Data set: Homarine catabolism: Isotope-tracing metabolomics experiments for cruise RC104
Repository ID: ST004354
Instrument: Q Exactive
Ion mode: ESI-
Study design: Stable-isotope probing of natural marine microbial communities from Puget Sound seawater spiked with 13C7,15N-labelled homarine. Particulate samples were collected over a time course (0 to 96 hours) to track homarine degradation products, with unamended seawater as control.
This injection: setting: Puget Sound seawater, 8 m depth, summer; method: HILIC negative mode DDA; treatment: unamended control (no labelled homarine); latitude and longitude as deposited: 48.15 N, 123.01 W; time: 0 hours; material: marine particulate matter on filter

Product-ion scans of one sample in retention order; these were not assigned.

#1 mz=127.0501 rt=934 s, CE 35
'52.9302': 0.57; '85.0394': 1.00; '92.8667': 0.66; '127.0500': 0.82

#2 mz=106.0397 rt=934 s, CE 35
'64.0180': 0.11; '65.0133': 0.14; '79.0288': 0.01; '106.0398': 1.00

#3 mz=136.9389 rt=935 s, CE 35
'78.9577': 0.01; '79.9560': 0.01; '136.9390': 1.00

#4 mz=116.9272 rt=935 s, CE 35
'65.0131': 0.01; '73.0282': 0.08; '90.0085': 0.11; '99.9245': 0.18; '102.0922': 0.01; '116.9273': 1.00

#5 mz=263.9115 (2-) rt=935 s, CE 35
'74.9925': 0.37; '224.9422': 0.74; '237.9323': 0.96; '238.4328': 0.36; '250.9076': 0.70; '250.9234': 0.71; '251.4229': 0.45; '259.4272': 0.48; '259.9263': 1.00; '263.9124': 0.45

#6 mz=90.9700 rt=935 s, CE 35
'50.0024': 0.05; '59.9660': 0.01; '60.9743': 0.01; '64.0180': 0.01; '65.0134': 0.01; '67.0966': 0.01; '74.9895': 0.13; '75.9610': 0.01; '90.9701': 1.00

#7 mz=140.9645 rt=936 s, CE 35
'63.9612': 0.08; '74.9926': 1.00

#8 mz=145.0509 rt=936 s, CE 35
'65.0131': 0.07; '75.9525': 0.05; '77.0133': 0.12; '100.9248': 0.10; '101.0594': 0.05; '118.0399': 1.00; '123.1558': 0.05; '127.1043': 0.05; '145.0510': 0.40

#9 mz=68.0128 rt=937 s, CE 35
'50.0024': 0.33; '65.9973': 0.04; '68.0129': 1.00

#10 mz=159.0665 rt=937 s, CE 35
'65.0133': 0.42; '74.9926': 0.73; '76.9902': 0.17; '78.9176': 1.00; '106.0399': 0.69; '118.0399': 0.23; '118.9409': 0.55; '119.0478': 0.18; '132.0556': 0.54; '159.0666': 0.69

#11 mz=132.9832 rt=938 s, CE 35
'65.0133': 0.03; '67.0290': 0.01; '74.9925': 0.08; '82.0397': 0.01; '91.0289': 0.03; '92.0240': 0.01; '93.0001': 0.05; '106.0399': 0.03; '132.9832': 1.00

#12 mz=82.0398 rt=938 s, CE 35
'64.0180': 0.12; '65.9973': 0.20; '66.0085': 0.09; '69.9456': 0.03; '82.0398': 1.00
